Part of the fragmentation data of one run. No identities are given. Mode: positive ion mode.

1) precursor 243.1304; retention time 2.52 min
big peaks: 243.1313 197.1303 132.1010 225.1492 225.1213
mid-size peaks: 209.1177 167.1070 183.1003 101.0589 209.1469 189.1325 166.0907 99.0466 125.0676

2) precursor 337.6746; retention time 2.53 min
big peaks: 244.1270 171.1107 143.1164
mid-size peaks: 233.1255 245.1317 147.0749 130.0465 244.0927
small peaks: 268.1630 277.0726 261.1216 229.1089 231.0612 262.1375

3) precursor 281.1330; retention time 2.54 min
big peaks: 281.1343
mid-size peaks: 107.0488 265.1431 123.0337 130.0924 97.0234 163.1299 181.0406 183.0779 217.0499
small peaks: 263.1291 253.1584 195.1026 264.2261

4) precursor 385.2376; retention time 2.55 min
big peaks: 215.1395
mid-size peaks: 272.1597 155.0827 216.1382 268.1663
small peaks: 178.0722 278.1074

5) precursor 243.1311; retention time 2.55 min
big peaks: 243.1319 197.1277 132.1047
mid-size peaks: 225.1171 123.0811 167.1063 187.0933 197.0872 209.1095 184.1743 179.0383 137.0804 163.1135 127.0768

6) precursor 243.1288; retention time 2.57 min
big peaks: 243.1326 197.1280 209.1118 227.1252 207.1428
mid-size peaks: 198.1395 173.1059 207.0802 81.0651 109.1008 191.0695 209.0851 101.0558 181.1207

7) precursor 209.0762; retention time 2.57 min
big peaks: 209.0758
mid-size peaks: 191.1462 148.1125 173.1275 171.1028 129.1034 165.1300 173.0988 163.1081 175.0983 191.0809 121.9888 158.0698 91.0582

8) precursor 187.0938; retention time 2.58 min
big peaks: 187.0940 169.0845 95.0833
mid-size peaks: 151.0728 163.1110 145.9392 170.0933 141.0854 164.9843 167.9802 85.0622 153.0923 123.0716 123.0837

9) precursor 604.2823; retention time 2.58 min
big peaks: 326.1725 261.1241 360.1937 227.1067 489.2455 461.2370 233.1287 245.1171 357.2154
mid-size peaks: 490.2243 136.0731 170.1332 169.1307 273.0670

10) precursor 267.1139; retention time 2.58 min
big peaks: 112.1211 202.1344 249.1532 140.0049 231.1444 99.0428 161.0991 211.0894 203.1040 205.0819 189.1157 206.1711 209.0763 190.0797

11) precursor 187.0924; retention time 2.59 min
big peaks: 187.0944 123.0798 124.0852 95.0741
mid-size peaks: 169.0852 141.0887 170.0818 111.0419 101.0063 128.9501 163.1119
small peaks: 159.0968

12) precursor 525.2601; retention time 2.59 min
big peaks: 244.1287 525.2634
mid-size peaks: 267.1217 379.1937 267.1005 267.1563 147.0729 283.1534 265.1043 281.1313 198.1226 283.1201 358.2193 212.1074

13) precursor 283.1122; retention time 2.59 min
big peaks: 283.1154 281.1324
mid-size peaks: 265.1379 145.1011 219.0957 106.0425 266.1119 102.9481 268.1566 184.0978 187.0759 101.0544 267.1682 267.1344

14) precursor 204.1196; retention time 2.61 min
big peaks: 187.0972 123.0808 188.1000
mid-size peaks: 169.0882 141.0885 119.0521 187.0471 159.0988 204.1196 142.0860 149.0951 176.0164 147.0784
small peaks: 151.1043

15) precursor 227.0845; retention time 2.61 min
big peaks: 181.0482 155.0704 182.0624 211.1017 193.0752 209.0394 135.0716
mid-size peaks: 190.1331 208.0956 181.0855 187.1021 208.1563 181.1155 210.1850

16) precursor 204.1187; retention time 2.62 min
big peaks: 187.0953 169.0865
mid-size peaks: 159.1044 188.0953 95.0847 185.0964 91.0537 103.0674 159.0849 170.0903 163.1152 123.0764

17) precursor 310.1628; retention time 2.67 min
big peaks: 244.1638 104.0522 106.0507 129.1002
mid-size peaks: 201.1071 226.1625 217.1369 209.0903 160.0358 147.1180 245.0947 120.0787 197.1309 310.1655

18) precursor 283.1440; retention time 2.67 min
big peaks: 265.1415 81.0793 158.1409 174.0903 198.0868 171.0457
mid-size peaks: 147.0495 236.1193 259.0250 281.1409 175.0809 158.9740 213.1152 203.9888

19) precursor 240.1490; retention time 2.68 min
big peaks: 110.0738 223.1482 224.1638 227.0817 109.0600 181.1210 205.1145 86.0940 95.0843 217.0607 207.1295 193.0524 133.1012 99.0406

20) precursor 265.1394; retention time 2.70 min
big peaks: 265.1414
mid-size peaks: 189.0936 229.1182 145.1062 247.1344 259.0811 187.1098 249.1155 191.0694 213.1096 158.0724 209.1196 231.1220 191.1079

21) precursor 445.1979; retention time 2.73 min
big peaks: 265.1428 266.1449
mid-size peaks: 247.1310 211.1118
small peaks: 193.0863 283.1528 267.1520 111.0421

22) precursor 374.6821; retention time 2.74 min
big peaks: 244.1647 233.0937 167.0809
mid-size peaks: 243.0783 185.0915 261.0898 217.1329 215.0836 340.1291 245.1665 147.1112 234.0990 102.0556 245.1407

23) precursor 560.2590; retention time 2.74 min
big peaks: 245.1130 169.0965
mid-size peaks: 327.1746 272.1035 316.1614 297.1284 317.1752 313.1650 214.1200 169.0754 231.0705 209.0932 269.1435 273.1117

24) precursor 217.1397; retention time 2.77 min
big peaks: 217.1427
mid-size peaks: 125.0969 183.0976 174.0617 141.0545 143.0702 189.1246 147.9876 171.1618
small peaks: 122.0750 157.0737

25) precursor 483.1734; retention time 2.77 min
big peaks: 137.0624 481.2089 244.1576 283.1528 167.0681 309.1607 321.1220 296.1582 315.1050 208.1122 292.1144 155.1041 210.0809 433.1637

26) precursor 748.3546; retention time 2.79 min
big peaks: 244.1654 261.0865
mid-size peaks: 488.2856 245.1677 267.1198 396.1791 331.1350 359.1389 430.2314 226.1581 358.1479 150.0610 371.1102 244.0236

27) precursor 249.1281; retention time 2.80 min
big peaks: 231.1226 213.1130
mid-size peaks: 175.0978 185.1184 157.0851 167.1092 232.1231 111.0822 121.0988 167.0125 214.1176 176.0949 91.0491
small peaks: 203.1250

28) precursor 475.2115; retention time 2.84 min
big peaks: 229.1548
mid-size peaks: 230.1565 171.0759
small peaks: 219.0784 247.0734

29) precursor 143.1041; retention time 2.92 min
big peaks: 125.0969 143.1046 97.1032
mid-size peaks: 84.0864 101.0973 126.1032 99.0829 113.9645 126.0684 132.9544 97.0462 127.1180 99.0734 125.0576

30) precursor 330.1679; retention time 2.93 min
big peaks: 245.1140 268.1632 217.1352 171.1104 218.1350
mid-size peaks: 227.1024 181.0492 143.1180 228.1045 246.1329 225.0982 120.0770 148.0615 169.1016

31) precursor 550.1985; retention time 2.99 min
big peaks: 550.2036 282.1131 421.1681 225.1062 179.0547 323.1722 475.1706 249.1091
mid-size peaks: 307.1472 310.1059 283.1485 280.1638 293.1238 300.1193

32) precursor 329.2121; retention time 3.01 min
big peaks: 329.2165
mid-size peaks: 175.1234 327.1823 158.0830 311.1985 211.0767 189.1234 294.1748 311.1159 252.1350 155.0972 161.0602 220.0858 158.1060

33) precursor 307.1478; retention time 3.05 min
big peaks: 305.1339 289.1627 101.0591 231.0851 119.0898 271.1488 186.1037 181.1601 189.1219 248.0977 241.0998 290.1638 207.1038 242.1350

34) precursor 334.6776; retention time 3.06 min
big peaks: 201.1231 229.1537 212.1015 317.1566
mid-size peaks: 229.1165 86.0968 243.1242 167.0801 299.1464 212.0682 132.1050 326.1725 213.1099 183.1476

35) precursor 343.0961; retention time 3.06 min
big peaks: 181.0497
mid-size peaks: 182.0535 325.0893 343.0971 199.0606

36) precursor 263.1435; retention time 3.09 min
big peaks: 245.1387 227.1646 227.1284
mid-size peaks: 189.1146 209.1564 125.0974 171.1006 169.1252 228.1653 246.1438
small peaks: 135.0852 107.0380 95.0871 172.1058

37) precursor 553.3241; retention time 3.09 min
big peaks: 326.2006
mid-size peaks: 267.1540 553.3313 229.1514 327.2114 325.1819 293.1295 309.1679 268.1428 228.1363
small peaks: 311.1515 327.1715 307.1419 280.1587

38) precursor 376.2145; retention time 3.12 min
big peaks: 229.1538
mid-size peaks: 245.1300 230.1545 213.1588 120.0812 137.0602 233.0963 357.1078 330.1817 159.0963 217.1315 283.0970 209.1444 341.1873

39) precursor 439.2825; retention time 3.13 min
big peaks: 183.1482 211.1429 324.2247 229.1518
mid-size peaks: 267.1601 212.1429 86.0967 116.0637 326.2068 184.1503 325.1804 325.2339 183.1222 343.1407

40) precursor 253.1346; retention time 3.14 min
big peaks: 120.0478 234.1258 235.1382 174.0544 177.0507 161.0668 172.1314 191.0979 193.1228 209.1163 233.1850 251.1229 205.9031

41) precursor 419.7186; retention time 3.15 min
big peaks: 230.1123
mid-size peaks: 245.1284 365.2169 337.2182 231.1138 155.0789 217.1367 183.1469 366.2168 213.0869

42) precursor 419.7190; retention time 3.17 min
big peaks: 230.1114
mid-size peaks: 337.2197 183.1490 231.1143 245.1262 213.0869 365.2143 217.1344 212.1059
small peaks: 252.1336 155.0774

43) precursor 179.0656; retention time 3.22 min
big peaks: 179.0690 161.0562
mid-size peaks: 147.0437 163.1107 137.0573

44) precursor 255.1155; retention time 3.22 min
big peaks: 255.1193
mid-size peaks: 197.1116 223.1578 181.0885 97.0657 101.0585 253.1403 110.0686 147.1136 167.1454 157.0752 213.0401 253.2501 95.0516

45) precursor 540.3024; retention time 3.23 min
big peaks: 215.1389 200.1370 228.1339
mid-size peaks: 195.1113 216.1413 307.1515 316.1881 215.1068 391.2360 409.2425 167.1192 155.1177 308.1968 519.2723

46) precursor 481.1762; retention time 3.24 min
big peaks: 297.1095 137.0589 215.1360 285.1156 265.0865 421.1644 433.1647 316.1810
mid-size peaks: 138.0596 422.1658 267.1134 198.0556 266.0895 309.1229

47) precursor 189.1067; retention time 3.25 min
big peaks: 171.1002 125.0944
mid-size peaks: 97.1014 172.1041 107.0764 175.0458 173.1357 98.1083
small peaks: 143.1026

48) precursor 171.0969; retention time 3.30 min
big peaks: 125.0975 97.1005
mid-size peaks: 107.0849 101.0259 135.0702 143.1066 83.0835 153.0914
small peaks: 111.0436

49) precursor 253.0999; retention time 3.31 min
big peaks: 110.0726 179.1101 207.1424 110.0472 235.1355 236.1195 223.1519 125.0946 235.1037 105.0750 218.9797 99.0801 195.1708
mid-size peaks: 245.0700

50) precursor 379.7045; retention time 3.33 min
big peaks: 118.0854 217.1307 245.1295 344.1773 171.1077 143.1161 268.1663 102.0521 316.1654 247.1254 199.1100
mid-size peaks: 229.1141 227.0971 120.0771

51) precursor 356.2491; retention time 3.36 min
big peaks: 356.2528 257.1855
mid-size peaks: 86.0966 165.0921 258.1918 111.0852 160.1264 201.1187 291.1931 155.0379 124.0446 167.0663 354.1892 267.1543

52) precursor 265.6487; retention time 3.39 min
big peaks: 86.0932 127.0880 132.1001 155.0793 249.1460 205.1235 217.1338 91.0606 219.0612 247.0548 206.0824 184.1446 209.1104 213.1126

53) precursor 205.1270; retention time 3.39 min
big peaks: 178.1168 187.1215 81.0672 189.0773

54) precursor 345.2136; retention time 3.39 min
big peaks: 229.1538 251.1469 178.1355 116.0668 110.0709 223.1583 181.0428 86.1014 230.1620
mid-size peaks: 166.0549 343.1683 224.1629 195.0729 109.0660

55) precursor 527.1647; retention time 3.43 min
big peaks: 181.0496
mid-size peaks: 185.0817 343.1023 199.0625 182.0537
small peaks: 325.0844

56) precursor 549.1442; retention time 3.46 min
big peaks: 549.1523
mid-size peaks: 547.2219 338.1569 309.1104 267.1553 274.1793 286.1319 289.1122 244.1001 211.1279 148.0609 181.0527 447.2166 180.9836

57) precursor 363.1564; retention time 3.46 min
big peaks: 173.0803 167.0695 153.0923 155.0995 291.1970 137.0563 165.1148 240.1699 189.1190 309.2164 361.1305 176.0546 273.1753 327.1835

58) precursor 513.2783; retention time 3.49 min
big peaks: 245.1132
mid-size peaks: 199.1434 171.1481 246.1133 342.1808 455.2657 217.1331
small peaks: 414.2216

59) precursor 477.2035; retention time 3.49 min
big peaks: 297.1474 298.1486 279.1331
mid-size peaks: 223.0736 211.0785 261.1143 267.1220 231.0290 295.1488 448.2064 199.0752 290.0902 120.0778 461.2420

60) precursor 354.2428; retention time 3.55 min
big peaks: 354.2431 103.0761 352.2020 129.0882
mid-size peaks: 173.1117 181.0802 337.2405 183.1616 147.1029 243.1230 131.0838 167.0855 276.1204 264.1611

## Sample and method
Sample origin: Mus musculus
Instrument: maXis
Preparation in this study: Mouse samples and SA113 culture extracts (EtOAc/CHCl3 or MeOH) analysed by LC-MS on a maXis qTOF instrument.
Group: G2
Study: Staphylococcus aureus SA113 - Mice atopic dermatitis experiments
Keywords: atopic dermatitis, Staphylococcus aureus
